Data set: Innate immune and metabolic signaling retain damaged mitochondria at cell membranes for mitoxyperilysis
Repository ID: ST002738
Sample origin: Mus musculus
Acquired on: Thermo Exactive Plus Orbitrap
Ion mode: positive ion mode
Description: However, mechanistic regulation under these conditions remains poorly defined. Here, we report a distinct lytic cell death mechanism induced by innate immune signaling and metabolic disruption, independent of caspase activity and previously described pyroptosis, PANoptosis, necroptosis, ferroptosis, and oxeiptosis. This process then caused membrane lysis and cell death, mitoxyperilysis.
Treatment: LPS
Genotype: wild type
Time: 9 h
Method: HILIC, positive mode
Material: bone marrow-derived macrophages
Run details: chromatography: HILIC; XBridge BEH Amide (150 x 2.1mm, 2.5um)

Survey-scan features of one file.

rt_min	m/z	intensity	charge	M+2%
15.64	712.0097	4.1e5	-	-
15.64	320.0030	3.4e5	-	-
15.64	668.5267	3.2e5	-	-
15.64	298.0212	3.0e5	-	-
15.68	834.5124	2.1e6	-	-
15.68	752.5085	2.0e6	-	-
15.68	875.5133	2.0e6	1	-
15.68	711.5080	1.3e6	-	-
15.68	835.0140	9.6e5	-	-
15.68	671.0095	3.6e5	-	-
15.68	193.0833	2.7e5	-	-
15.68	781.9893	2.7e5	-	-
15.68	709.5272	2.4e5	-	-
15.68	188.1220	2.3e5	-	-
15.72	322.1016	2.9e6	1	-
15.72	404.1046	1.3e6	-	-
15.72	309.0524	1.3e6	-	-
15.72	753.0103	8.1e5	-	-
15.72	794.0117	7.4e5	-	-
15.72	876.0137	7.3e5	2	-
15.72	391.0541	3.9e5	-	-
15.72	283.0134	3.5e5	-	-
15.72	309.2028	2.5e5	-	-
15.72	792.0306	2.5e5	-	-
15.76	472.1133	3.1e6	-	-
15.76	554.1159	2.0e6	-	-
15.76	636.1183	8.7e5	-	-
15.76	770.9686	7.9e5	-	-
15.76	269.0433	3.1e5	-	-
15.76	750.5276	3.1e5	-	-
15.76	561.0984	2.8e5	-	-
15.79	488.0459	2.9e6	-	-
15.79	406.0427	1.9e6	-	-
15.79	830.9944	1.7e6	2	-
15.79	652.0508	1.6e6	1	-
15.79	871.9951	1.6e6	-	-
15.79	734.0534	1.5e6	-	-
15.79	748.9907	1.5e6	-	-
15.79	242.0369	1.1e6	-	-
15.79	816.0559	1.1e6	-	-
15.79	91.6218	6.8e5	-	-
15.79	898.0593	6.2e5	-	-
15.79	105.0205	4.5e5	-	-
15.79	595.9737	4.2e5	-	-
15.79	830.0346	3.9e5	-	-
15.79	513.1269	3.2e5	-	-
15.79	748.0022	3.1e5	-	-
15.79	223.0937	2.9e5	-	-
15.83	885.0206	1.5e6	-	-
15.83	836.0075	5.3e5	-	-
15.83	272.0051	5.2e5	-	-
15.83	873.4966	4.0e5	-	-
15.83	762.5173	3.5e5	-	-
15.83	754.0055	3.2e5	2	-
15.83	713.0046	3.2e5	-	-
15.83	189.0131	2.5e5	-	-
15.83	456.9648	2.4e5	-	-
15.87	789.9927	2.0e6	-	-
15.87	244.0785	1.0e6	-	-
15.87	829.0016	9.9e5	1	-
15.87	205.0566	9.6e5	-	-
15.87	790.4949	8.6e5	-	-
15.87	584.9822	7.4e5	-	-
15.87	195.0990	4.1e5	-	-
15.87	882.9825	3.5e5	-	-
15.87	90.6390	2.6e5	-	-
15.87	84.1235	2.5e5	-	-
15.87	237.1456	2.4e5	-	-
15.87	341.9960	2.3e5	-	-
15.91	365.1924	2.1e6	1	-
15.91	679.5128	1.4e6	1	-
15.91	386.1265	8.0e5	-	-
15.91	304.1234	7.4e5	-	-
15.91	600.0175	5.6e5	-	-
15.91	455.3122	5.3e5	1	-
15.91	315.0895	4.9e5	-	-
15.91	397.0923	4.7e5	-	-
15.91	211.1051	3.6e5	-	-
15.91	643.1008	3.3e5	-	-
15.91	526.9626	3.0e5	-	-
15.91	180.1592	2.5e5	-	-
15.91	419.9913	2.3e5	-	-
15.94	638.0105	2.3e6	1	-
15.94	425.2136	1.8e6	1	-
15.94	638.5118	7.9e5	2	-
15.94	795.0071	5.6e5	-	-
15.94	877.0099	5.0e5	-	-
15.94	251.1360	4.2e5	-	-
15.94	759.9783	3.4e5	-	-
15.94	268.9497	2.7e5	-	-
15.94	207.0987	2.6e5	-	-
15.94	253.9736	2.3e5	-	-
15.98	667.9883	3.7e5	-	-
15.98	105.0209	3.4e5	-	-
16.02	761.5150	2.6e6	-	-
16.02	493.0249	2.1e6	-	-
16.02	277.0886	1.9e6	-	-
16.02	717.0503	1.9e6	1	-
16.02	329.0185	1.5e6	-	-
16.02	575.0276	1.5e6	1	-
16.02	772.0042	1.4e6	-	-
16.02	116.9922	1.4e6	-	-
16.02	731.0040	1.4e6	-	-
16.02	659.0473	1.1e6	-	-
16.02	577.0446	9.7e5	-	-
16.02	471.0428	9.4e5	-	-
16.02	495.0424	8.2e5	-	-
16.02	268.8808	7.3e5	-	-
16.02	126.9741	7.0e5	-	-
16.02	741.0498	6.4e5	-	-
16.02	636.9742	6.3e5	-	-
16.02	782.9950	6.2e5	-	-
16.02	363.0006	5.7e5	-	-
16.02	618.9902	5.5e5	-	-
16.02	700.9932	5.4e5	-	-
16.02	657.0302	5.3e5	-	-
16.02	709.0214	5.2e5	-	-
16.02	104.9637	4.4e5	-	-
16.02	413.0391	4.0e5	-	-
16.02	718.9779	3.8e5	-	-
16.02	609.0097	3.8e5	-	-
16.02	821.5366	3.7e5	-	-
16.02	554.9716	3.7e5	-	-
16.02	677.9748	3.6e5	-	-
16.02	854.5095	3.5e5	-	-
16.02	239.1612	3.5e5	-	-
16.02	372.9823	3.2e5	-	-
16.02	186.9280	3.0e5	-	-
16.02	292.9589	2.5e5	-	-
16.02	832.0251	2.3e5	-	-
16.06	881.0557	2.0e6	1	-
16.06	799.0531	1.5e6	1	-
16.06	813.0065	1.3e6	-	-
16.06	821.0352	1.3e6	-	-
16.06	285.0549	1.1e6	-	-
16.06	690.0018	9.9e5	-	-
16.06	345.1000	9.3e5	-	-
16.06	411.0216	9.2e5	-	-
16.06	854.0073	8.4e5	-	-
16.06	780.0331	7.4e5	-	-
16.06	895.0091	7.3e5	2	-
16.06	445.0036	7.2e5	-	-
16.06	862.0354	7.2e5	2	-
16.06	545.0180	7.1e5	-	-
16.06	280.9975	6.4e5	-	-
16.06	772.5064	6.3e5	-	-
16.06	649.0015	6.3e5	-	-
16.06	527.0072	6.1e5	-	-
16.06	463.0143	6.0e5	-	-
16.06	91.6222	5.6e5	-	-
16.06	290.9797	5.3e5	-	-
16.06	739.0320	5.2e5	-	-
16.06	393.2966	4.9e5	-	-
16.06	627.0196	4.8e5	-	-
16.06	270.1307	4.8e5	-	-
16.06	608.0005	4.6e5	-	-
16.06	207.0236	4.5e5	-	-
16.06	864.9976	4.4e5	-	-
16.06	813.5085	4.3e5	-	-
16.06	247.0158	4.3e5	-	-
16.06	226.9874	4.3e5	-	-
16.06	750.0219	4.1e5	1	-
16.06	791.0238	4.1e5	-	-
16.06	543.9818	3.8e5	-	-
16.06	690.5036	3.0e5	-	-
16.06	199.0010	2.7e5	-	-
16.06	405.0972	2.7e5	-	-
16.06	354.0081	2.4e5	-	-
16.06	447.0192	2.2e5	-	-
16.09	884.5195	3.3e6	1	-
16.09	764.0209	4.0e5	-	-
16.09	362.9561	3.9e5	-	-
16.09	280.9532	2.6e5	-	-
16.09	154.9772	2.5e5	-	-
16.09	84.1235	2.5e5	-	-
16.13	163.1327	3.3e6	-	-
16.13	74.0964	1.0e6	-	-
16.13	172.9796	7.4e5	-	-
16.13	157.9745	3.9e5	-	-
16.17	727.0488	3.5e6	2	-
16.17	850.0516	3.1e6	-	-
16.17	891.0538	3.1e6	-	-
16.17	686.0467	3.0e6	2	-
16.17	809.5529	2.0e6	-	-
16.17	775.5863	1.9e6	-	-
16.17	441.2965	1.6e6	1	-
16.17	669.0392	9.8e5	-	-
16.17	91.6218	7.2e5	-	-
16.17	751.0402	7.0e5	-	-
16.17	645.5478	6.7e5	-	-
16.17	838.0286	5.3e5	-	-
16.17	299.0431	4.9e5	-	-
16.17	756.0255	4.5e5	-	-
16.17	633.0605	4.1e5	-	-
16.20	864.6254	1.6e6	-	-
16.20	857.5889	1.4e6	-	-
16.20	505.0340	1.0e6	-	-
16.20	479.0127	9.3e5	-	-
16.20	570.0792	6.3e5	-	-
16.20	604.0454	6.0e5	-	-
